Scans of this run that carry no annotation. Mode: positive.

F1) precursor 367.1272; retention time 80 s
119.0031 = 1, 163.0276 = 6, 181.0382 = 2, 189.0434 = 5, 207.0539 = 14, 233.0476 = 1, 233.0694 = 21, 234.0729 = 2, 251.0800 = 12, 252.0879 = 1, 259.0850 = 2, 277.0683 = 1, 277.0956 = 29, 278.0995 = 3, 321.1218 = 100, 322.1251 = 17, 323.1258 = 3

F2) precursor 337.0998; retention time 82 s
87.0454 = 12, 118.9722 = 11, 209.0237 = 20, 249.0434 = 14, 251.0806 = 12, 263.0609 = 15, 293.0705 = 23, 296.1554 = 15, 318.1237 = 100, 319.1245 = 50

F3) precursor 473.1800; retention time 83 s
75.0043 = 1, 225.9902 = 1, 226.9616 = 1, 287.1479 = 2, 331.1743 = 2, 349.1925 = 2, 367.1158 = 2, 375.1994 = 14, 376.2038 = 2, 390.9665 = 1, 393.1347 = 3, 393.2092 = 100, 394.2128 = 23, 395.2214 = 2, 411.1459 = 2, 455.1648 = 27, 456.1757 = 6, 473.1771 = 97

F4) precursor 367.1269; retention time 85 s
163.0276 = 5, 181.0406 = 1, 189.0431 = 5, 207.0537 = 15, 208.0604 = 1, 233.0694 = 21, 234.0724 = 3, 251.0797 = 13, 252.0868 = 1, 259.0849 = 2, 277.0674 = 1, 277.0955 = 29, 278.0990 = 4, 321.1217 = 100, 322.1252 = 16, 323.1251 = 2

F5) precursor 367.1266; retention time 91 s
119.0016 = 1, 163.0275 = 6, 181.0378 = 1, 189.0430 = 5, 207.0537 = 14, 208.0575 = 1, 233.0692 = 20, 234.0725 = 3, 251.0797 = 13, 252.0829 = 2, 259.0853 = 2, 277.0953 = 29, 278.0983 = 4, 321.1215 = 100, 322.1248 = 16, 323.1245 = 2

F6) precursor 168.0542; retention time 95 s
81.0705 = 2, 84.9602 = 14, 91.0233 = 3, 102.9706 = 4, 104.0309 = 8, 109.0650 = 2, 111.0444 = 3, 113.0361 = 10, 116.9664 = 13, 117.0386 = 11, 119.0017 = 3, 123.0804 = 2, 125.0359 = 2, 126.0438 = 48, 133.0333 = 5, 135.0492 = 2, 138.0437 = 3, 139.0515 = 100, 139.9820 = 9, 144.9610 = 4, 146.0410 = 19, 147.0387 = 2, 148.0567 = 15, 149.0232 = 2, 155.0465 = 5, 160.0567 = 22, 163.0277 = 7, 168.0542 = 81

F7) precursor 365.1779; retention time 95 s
89.0598 = 1, 163.0275 = 3, 189.0428 = 3, 207.0536 = 8, 233.0692 = 13, 251.0798 = 9, 259.0847 = 1, 277.0954 = 16, 319.1058 = 3, 321.1216 = 61, 333.1515 = 3, 347.1671 = 97, 348.1706 = 18, 349.1723 = 2, 365.1778 = 100

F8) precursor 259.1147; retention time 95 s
81.0666 = 1, 81.0702 = 2, 98.9766 = 2, 116.9869 = 1, 134.9982 = 1, 149.0244 = 1, 199.0598 = 1, 199.0972 = 1, 218.9994 = 2, 229.1082 = 1, 236.9896 = 1, 237.0098 = 6, 237.9118 = 1, 243.1232 = 1, 259.1149 = 100

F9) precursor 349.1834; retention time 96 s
177.0459 = 2, 221.0731 = 1, 259.1151 = 4, 261.1347 = 2, 273.0986 = 2, 275.1129 = 1, 277.0955 = 3, 293.0701 = 1, 317.1203 = 100, 318.1239 = 16, 319.1233 = 4, 331.1430 = 2

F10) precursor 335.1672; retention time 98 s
303.1410 = 100, 304.1443 = 16, 305.1460 = 2, 317.1205 = 1, 335.1671 = 45

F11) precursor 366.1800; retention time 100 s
86.0613 = 1, 163.0299 = 1, 207.0565 = 1, 233.0697 = 3, 251.0799 = 2, 277.0996 = 1, 321.1216 = 5, 324.2020 = 3, 347.1672 = 100, 348.1706 = 51, 349.1727 = 11, 366.1819 = 52

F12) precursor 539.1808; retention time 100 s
79.0552 = 1, 81.0346 = 1, 87.0450 = 1, 89.0603 = 4, 113.0608 = 1, 133.0858 = 3, 133.1024 = 1, 135.0124 = 2, 151.0356 = 1, 177.1139 = 1, 195.0626 = 2, 197.0508 = 1, 239.0860 = 3, 266.0609 = 1, 281.1010 = 1, 283.1163 = 1, 392.2070 = 1, 419.2303 = 1, 435.2217 = 2, 437.2351 = 45, 438.2390 = 11, 439.2449 = 2, 454.2931 = 1, 457.2048 = 1, 523.2516 = 1, 539.1789 = 100

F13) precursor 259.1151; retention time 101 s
81.0711 = 1, 156.1384 = 7, 157.1431 = 1, 173.0508 = 1, 218.9998 = 6, 237.0101 = 10, 237.9090 = 1, 259.1150 = 100

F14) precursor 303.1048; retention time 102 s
81.0705 = 1, 119.0470 = 1, 185.0244 = 1, 201.0189 = 4, 202.0225 = 1, 203.0343 = 2, 217.1049 = 1, 218.9996 = 2, 220.0019 = 1, 220.9963 = 1, 221.0153 = 1, 231.0838 = 41, 232.0870 = 4, 233.0886 = 1, 237.0102 = 5, 238.0131 = 2, 239.0039 = 1, 239.0289 = 1, 245.0452 = 5, 245.0991 = 1, 259.0795 = 1, 259.1154 = 1, 261.0399 = 1, 275.1100 = 1, 281.0366 = 1, 287.1095 = 1, 299.0478 = 1, 303.1046 = 100

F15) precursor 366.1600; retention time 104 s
163.0275 = 5, 174.1146 = 2, 189.0458 = 3, 190.0484 = 1, 207.0539 = 12, 208.0591 = 1, 233.0694 = 13, 234.0755 = 3, 251.0794 = 8, 252.0877 = 3, 277.0954 = 10, 278.1018 = 2, 306.1649 = 1, 307.1624 = 7, 308.1705 = 2, 321.1273 = 11, 322.1313 = 3, 347.1070 = 3, 347.1675 = 100, 348.1319 = 2, 348.1707 = 37, 349.1726 = 9

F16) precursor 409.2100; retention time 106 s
89.0602 = 4, 133.0855 = 2, 163.0278 = 4, 189.0428 = 4, 207.0540 = 11, 233.0693 = 17, 251.0797 = 10, 259.0841 = 4, 277.0956 = 17, 303.1104 = 2, 321.1219 = 17, 349.1821 = 5, 350.1871 = 2, 365.1479 = 100, 368.2273 = 2, 377.1773 = 2, 391.1935 = 36, 392.1964 = 7, 409.2042 = 83

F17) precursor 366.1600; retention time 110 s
83.0501 = 3, 86.0612 = 3, 87.0454 = 9, 89.0603 = 4, 103.0400 = 3, 105.0710 = 3, 133.0873 = 3, 149.0233 = 11, 174.1133 = 5, 193.0670 = 3, 207.0554 = 10, 218.1416 = 7, 233.0692 = 12, 251.0817 = 4, 277.1003 = 6, 305.1620 = 8, 306.1593 = 10, 307.1617 = 50, 308.1649 = 19, 321.1284 = 9, 322.1269 = 5, 324.9495 = 10, 325.9545 = 3, 342.9655 = 9, 347.1277 = 3, 347.1673 = 100, 348.1707 = 65, 349.1716 = 13

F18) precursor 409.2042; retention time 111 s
365.1477 = 2, 391.1935 = 73, 392.1967 = 16, 393.1990 = 2, 409.2039 = 100

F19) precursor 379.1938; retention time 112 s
207.0539 = 2, 233.0694 = 2, 251.0802 = 2, 277.0956 = 5, 321.1279 = 1, 347.1673 = 100, 348.1706 = 20, 349.1734 = 3, 361.1463 = 4

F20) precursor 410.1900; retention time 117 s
87.0454 = 1, 89.0611 = 1, 163.0279 = 2, 189.0460 = 2, 207.0542 = 4, 233.0696 = 7, 234.0761 = 1, 251.0808 = 4, 259.0892 = 1, 277.0960 = 5, 278.1041 = 2, 303.1165 = 1, 321.1280 = 2, 351.1871 = 2, 365.1557 = 3, 366.1581 = 1, 391.1935 = 11, 392.1973 = 5, 393.2062 = 1, 410.1861 = 100

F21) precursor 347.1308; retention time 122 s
81.0712 = 1, 217.1049 = 3, 261.1354 = 2, 275.1098 = 100, 276.1133 = 13, 277.1201 = 1, 287.1463 = 2, 289.1253 = 10, 290.1297 = 2, 301.1254 = 2, 319.1358 = 9, 320.1457 = 1, 331.1396 = 1, 331.1784 = 2

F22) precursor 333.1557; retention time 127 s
89.0602 = 1, 111.0419 = 1, 127.0367 = 1, 139.0516 = 1, 152.0591 = 1, 171.0629 = 1, 174.0723 = 1, 179.0372 = 1, 192.0455 = 1, 196.0852 = 1, 199.0941 = 1, 214.0587 = 1, 218.0984 = 1, 236.0687 = 1, 240.1113 = 1, 243.1202 = 3, 258.0813 = 1, 259.1147 = 1, 273.1304 = 11, 274.1342 = 1, 284.1371 = 1, 303.1408 = 1, 333.1518 = 100

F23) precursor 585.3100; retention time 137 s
79.0547 = 2, 81.0341 = 2, 83.0496 = 2, 89.0602 = 2, 105.0695 = 1, 117.0692 = 1, 159.1169 = 2, 163.0276 = 4, 189.0431 = 3, 207.0540 = 9, 233.0694 = 15, 251.0799 = 12, 259.0849 = 3, 277.0955 = 18, 303.1106 = 5, 321.1220 = 9, 347.1368 = 4, 365.1478 = 4, 391.1626 = 2, 409.1736 = 2, 453.2000 = 4, 497.2259 = 9, 525.2863 = 3, 541.2526 = 100, 567.2980 = 49, 568.3014 = 17, 569.3018 = 2, 585.3087 = 94

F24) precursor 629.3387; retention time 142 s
79.0534 = 11, 81.0327 = 13, 81.0690 = 6, 83.0483 = 10, 91.0532 = 6, 93.0689 = 5, 95.0480 = 8, 95.0844 = 4, 97.0636 = 5, 105.0686 = 6, 119.0840 = 5, 131.0855 = 7, 163.0276 = 6, 189.0430 = 6, 207.0538 = 12, 233.0692 = 22, 251.0798 = 14, 277.0954 = 24, 303.1099 = 5, 321.1215 = 12, 347.1367 = 5, 365.1481 = 6, 391.1620 = 4, 541.2530 = 8, 585.2787 = 100, 611.3244 = 53, 612.3271 = 20, 629.3349 = 97

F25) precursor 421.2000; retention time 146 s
87.0446 = 15, 89.0611 = 33, 105.0715 = 11, 111.0434 = 11, 133.0859 = 19, 155.0701 = 9, 171.0651 = 9, 199.0970 = 13, 287.1502 = 11, 331.1724 = 65, 332.1820 = 10, 347.1678 = 27, 361.1831 = 100, 362.1862 = 17

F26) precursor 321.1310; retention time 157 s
79.0556 = 41, 81.0703 = 53, 87.0447 = 90, 89.0602 = 100, 93.0714 = 55, 95.0858 = 54, 103.0404 = 33, 105.0712 = 34, 107.0870 = 45, 119.0870 = 44, 121.1012 = 55, 133.0876 = 34, 161.1346 = 32, 187.0601 = 40, 271.1346 = 40

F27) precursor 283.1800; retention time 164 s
87.0446 = 3, 89.0602 = 100, 90.0635 = 5, 90.9482 = 2, 93.0704 = 3, 95.0860 = 2, 105.0705 = 3, 107.0710 = 3, 119.0859 = 5, 133.0860 = 47, 134.0890 = 3, 137.0627 = 2, 137.0965 = 3, 152.0590 = 3, 165.0910 = 4, 174.0726 = 2, 177.1121 = 10, 183.1018 = 4, 187.0051 = 4, 195.1230 = 3, 196.0862 = 2, 225.0205 = 5, 225.1116 = 3, 239.1480 = 2, 243.0312 = 7, 261.0417 = 81, 262.0449 = 9, 279.0520 = 5

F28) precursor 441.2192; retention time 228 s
79.0557 = 7, 81.0713 = 12, 87.0456 = 10, 89.0612 = 27, 91.0558 = 6, 93.0715 = 10, 95.0872 = 7, 105.0716 = 6, 107.0872 = 11, 109.1029 = 6, 115.0771 = 8, 119.0874 = 16, 121.1030 = 7, 133.0878 = 20, 133.1032 = 12, 143.1088 = 90, 163.1508 = 21, 177.1154 = 6, 179.1096 = 8, 261.1151 = 21, 277.1470 = 7, 321.1374 = 37, 321.1671 = 6, 322.1408 = 8, 337.1697 = 9, 381.1593 = 21, 381.1963 = 12, 441.2205 = 100

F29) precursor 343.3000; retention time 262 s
79.0548 = 1, 81.0703 = 3, 89.0602 = 2, 91.0549 = 1, 93.0703 = 3, 95.0859 = 3, 107.0858 = 3, 109.1015 = 2, 119.0855 = 1, 121.1013 = 3, 133.0860 = 2, 163.1479 = 5, 165.1275 = 1, 183.1742 = 2, 226.1953 = 1, 226.2162 = 21, 240.2319 = 100, 241.2351 = 19

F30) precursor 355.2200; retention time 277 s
79.0548 = 3, 81.0704 = 4, 83.0861 = 2, 89.0602 = 19, 91.0547 = 4, 93.0703 = 3, 95.0860 = 4, 97.0652 = 3, 98.9846 = 100, 105.0703 = 2, 107.0857 = 3, 109.1014 = 2, 116.9947 = 2, 117.0701 = 2, 119.0857 = 3, 121.1013 = 5, 124.9998 = 3, 131.0855 = 2, 133.1011 = 2, 135.1166 = 3, 157.1011 = 1, 159.1163 = 2, 177.1273 = 2, 177.1637 = 3, 185.0264 = 1, 187.0365 = 54, 188.0398 = 3, 254.2475 = 2

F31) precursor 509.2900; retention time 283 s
81.0690 = 5, 87.0431 = 10, 89.0587 = 16, 93.0689 = 4, 95.0844 = 5, 105.0687 = 4, 107.0856 = 5, 109.1000 = 5, 119.0854 = 5, 133.0858 = 10, 133.1009 = 4, 177.1108 = 4, 199.1328 = 8, 215.1278 = 4, 243.1199 = 17, 261.1305 = 100, 262.1340 = 12, 323.0861 = 40, 324.0897 = 6, 329.1702 = 6, 331.1872 = 9, 341.0963 = 11, 389.1924 = 12, 391.2081 = 14, 449.2130 = 17, 450.2167 = 5, 451.2292 = 15, 509.2910 = 97

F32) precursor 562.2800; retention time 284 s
79.0556 = 12, 81.0713 = 19, 85.0662 = 18, 89.0611 = 34, 91.0557 = 13, 93.0714 = 19, 95.0870 = 17, 105.0714 = 18, 107.0871 = 16, 117.0715 = 12, 119.0872 = 19, 121.1029 = 12, 131.0873 = 30, 133.0876 = 21, 133.1030 = 14, 143.0855 = 18, 145.1031 = 41, 147.1187 = 13, 157.1034 = 16, 185.1353 = 42, 199.1349 = 12, 199.1511 = 16, 215.1310 = 12, 227.1433 = 18, 245.1534 = 100, 246.1610 = 20, 263.1640 = 14, 305.1745 = 20

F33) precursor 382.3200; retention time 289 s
81.0712 = 4, 89.0610 = 4, 93.0713 = 3, 95.0861 = 4, 97.1018 = 4, 101.0965 = 6, 107.0869 = 3, 109.1018 = 3, 115.1120 = 51, 116.1152 = 5, 117.0913 = 29, 118.0957 = 3, 119.0859 = 4, 121.1015 = 3, 133.1010 = 4, 145.1013 = 3, 161.1349 = 3, 173.1535 = 67, 174.1567 = 10, 175.1349 = 5, 203.1425 = 5, 231.1953 = 5, 323.1884 = 3, 343.0732 = 3, 343.1310 = 100, 361.1476 = 3, 365.2897 = 20, 366.2948 = 5

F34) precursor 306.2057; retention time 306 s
81.0704 = 1, 87.0444 = 1, 95.0859 = 1, 98.9846 = 66, 109.1014 = 1, 116.9949 = 2, 229.1456 = 4, 244.1694 = 100, 245.1726 = 22, 306.2060 = 42

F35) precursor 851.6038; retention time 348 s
89.0602 = 1, 851.6048 = 100

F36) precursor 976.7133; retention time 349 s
87.0445 = 6, 89.0602 = 3, 97.1015 = 3, 99.0808 = 3, 101.0964 = 9, 103.0757 = 2, 115.0757 = 6, 115.1120 = 65, 116.1153 = 5, 117.0912 = 37, 118.0945 = 3, 129.0913 = 1, 131.0703 = 10, 133.0860 = 2, 157.1223 = 1, 159.1380 = 3, 173.1535 = 100, 174.1568 = 11, 175.1327 = 6, 187.1330 = 1, 189.1120 = 2, 191.1642 = 1, 231.1953 = 10, 233.1746 = 3, 283.2625 = 4, 311.2950 = 2, 447.3461 = 7, 448.3499 = 2

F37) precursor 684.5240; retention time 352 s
85.1017 = 1, 87.0445 = 2, 89.0602 = 16, 103.0757 = 2, 133.0859 = 10, 177.1120 = 3, 283.2628 = 10, 284.2661 = 2, 297.2784 = 100, 298.2817 = 24, 299.2848 = 2

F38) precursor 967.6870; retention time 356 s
115.1130 = 1, 173.1559 = 1, 174.1591 = 1, 200.2370 = 2, 311.2939 = 1, 312.2969 = 1, 313.3063 = 1, 967.6886 = 100

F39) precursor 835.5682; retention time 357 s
89.0603 = 1, 200.2370 = 1, 311.2938 = 2, 312.2971 = 3, 313.3002 = 2, 314.3032 = 1, 551.3046 = 2, 835.5742 = 100

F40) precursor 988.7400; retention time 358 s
87.0455 = 4, 89.0602 = 10, 97.1023 = 2, 99.0816 = 2, 101.0610 = 1, 101.0965 = 13, 115.0691 = 2, 115.0768 = 7, 115.1120 = 61, 116.1165 = 6, 117.0912 = 41, 118.0955 = 2, 133.0875 = 8, 159.1390 = 2, 169.9533 = 1, 173.1535 = 100, 174.1567 = 14, 175.1331 = 7, 177.1133 = 2, 205.1099 = 1, 231.1993 = 8, 233.1784 = 4, 311.2613 = 3, 311.2941 = 60, 312.2965 = 6, 379.2137 = 1, 447.3548 = 7, 448.3612 = 1

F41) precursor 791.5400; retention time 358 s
89.0601 = 1, 200.2371 = 2, 311.2939 = 2, 312.2971 = 2, 313.3001 = 2, 314.3041 = 1, 507.2773 = 2, 791.5481 = 100

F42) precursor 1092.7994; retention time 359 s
87.0446 = 5, 97.0652 = 1, 97.1016 = 4, 99.0809 = 3, 101.0964 = 9, 103.0757 = 1, 115.0756 = 5, 115.1120 = 61, 116.1152 = 5, 117.0912 = 37, 118.0945 = 2, 131.0703 = 8, 157.1220 = 2, 159.1381 = 2, 171.1015 = 1, 173.1535 = 100, 174.1569 = 10, 175.1327 = 7, 189.1121 = 2, 189.1479 = 1, 191.1643 = 1, 231.1952 = 10, 232.1987 = 1, 233.1746 = 3, 289.2374 = 1, 311.2939 = 6, 447.3465 = 7, 448.3491 = 2

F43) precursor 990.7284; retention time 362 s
81.0703 = 1, 87.0445 = 26, 88.0480 = 1, 89.0605 = 1, 97.0653 = 1, 97.1016 = 5, 99.0809 = 4, 101.0964 = 12, 115.0756 = 6, 115.1120 = 70, 116.1153 = 5, 117.0912 = 34, 118.0944 = 2, 133.0860 = 1, 157.1222 = 3, 159.1378 = 3, 173.1535 = 100, 174.1570 = 10, 175.1326 = 5, 191.1640 = 1, 231.1952 = 10, 232.1987 = 1, 233.1745 = 3, 311.2940 = 23, 312.2975 = 4, 447.3466 = 7, 448.3501 = 2, 990.7293 = 7

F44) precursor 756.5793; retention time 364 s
85.1017 = 1, 87.0445 = 2, 89.0602 = 17, 95.0859 = 1, 103.0756 = 2, 117.0912 = 1, 133.0859 = 11, 177.1120 = 3, 283.2626 = 9, 311.2939 = 14, 312.2971 = 3, 325.3096 = 100, 326.3129 = 25, 327.3171 = 2, 756.5817 = 1

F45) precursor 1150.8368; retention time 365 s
81.0705 = 1, 87.0446 = 3, 97.0652 = 1, 97.1016 = 4, 99.0808 = 4, 101.0964 = 9, 115.0756 = 6, 115.1120 = 61, 116.1153 = 4, 117.0912 = 38, 118.0944 = 2, 131.0703 = 9, 157.1226 = 2, 159.1378 = 3, 171.1018 = 1, 173.1535 = 100, 174.1569 = 9, 175.1327 = 8, 189.1122 = 2, 191.1642 = 1, 231.1952 = 9, 232.1984 = 1, 233.1745 = 4, 447.3468 = 5, 448.3497 = 2

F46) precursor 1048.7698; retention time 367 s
75.0447 = 1, 81.0704 = 1, 87.0446 = 27, 97.1016 = 5, 99.0808 = 5, 101.0964 = 12, 115.0757 = 6, 115.1120 = 81, 116.1152 = 6, 117.0912 = 42, 118.0945 = 2, 157.1221 = 2, 159.1377 = 3, 173.1535 = 100, 174.1569 = 10, 175.1328 = 6, 231.1953 = 10, 232.1992 = 1, 233.1743 = 3, 289.2351 = 1, 447.3464 = 7, 448.3498 = 2, 1048.7711 = 5

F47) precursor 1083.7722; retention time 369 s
115.1119 = 2, 116.1153 = 1, 117.0912 = 1, 173.1534 = 3, 174.1569 = 1, 175.1585 = 1, 1083.7727 = 100

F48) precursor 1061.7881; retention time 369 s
87.0446 = 2, 97.0653 = 2, 97.1016 = 4, 99.0809 = 4, 101.0964 = 13, 115.0756 = 8, 115.1120 = 64, 116.1153 = 5, 117.0912 = 51, 118.0944 = 3, 157.1222 = 2, 159.1377 = 4, 173.1535 = 100, 174.1569 = 11, 175.1327 = 8, 189.1480 = 1, 231.1952 = 6, 233.1744 = 3, 447.3460 = 8, 448.3507 = 3

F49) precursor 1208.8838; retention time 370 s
81.0705 = 1, 87.0446 = 4, 97.0652 = 2, 97.1016 = 4, 99.0807 = 4, 101.0964 = 10, 103.0757 = 1, 115.0756 = 6, 115.1119 = 69, 116.1152 = 4, 117.0912 = 41, 118.0943 = 2, 129.0911 = 1, 131.0703 = 11, 157.1221 = 2, 159.1382 = 3, 171.1016 = 1, 173.1535 = 100, 174.1568 = 10, 175.1327 = 8, 187.1322 = 2, 189.1116 = 1, 231.1951 = 9, 233.1744 = 4, 245.1746 = 3, 289.2366 = 1, 447.3465 = 8, 448.3507 = 2

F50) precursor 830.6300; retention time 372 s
81.0704 = 2, 85.1017 = 1, 87.0445 = 4, 89.0602 = 18, 95.0861 = 2, 97.1025 = 1, 101.0601 = 3, 109.1015 = 1, 115.0754 = 2, 117.0912 = 7, 121.1012 = 1, 131.0718 = 1, 133.0860 = 10, 175.1326 = 2, 177.1121 = 3, 311.2940 = 100, 312.2973 = 17, 313.3009 = 1, 830.6345 = 1

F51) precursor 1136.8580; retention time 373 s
81.0704 = 1, 87.0445 = 3, 89.0603 = 1, 97.0651 = 1, 97.1016 = 4, 99.0808 = 4, 101.0964 = 13, 115.0755 = 8, 115.1119 = 62, 116.1153 = 4, 117.0911 = 45, 118.0944 = 3, 157.1222 = 3, 159.1377 = 5, 173.1535 = 100, 174.1568 = 11, 175.1326 = 10, 189.1479 = 1, 231.1952 = 11, 232.1983 = 2, 233.1742 = 5, 289.2369 = 1, 291.2151 = 1, 447.3461 = 5, 448.3492 = 1, 1136.8502 = 1

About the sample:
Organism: Homo sapiens
MS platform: Q Exactive
Preparation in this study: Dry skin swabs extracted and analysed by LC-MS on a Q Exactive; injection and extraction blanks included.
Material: skin swab, left hip (dry swab)
Clinical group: pre rupture
Time: 2 days since placement
Project: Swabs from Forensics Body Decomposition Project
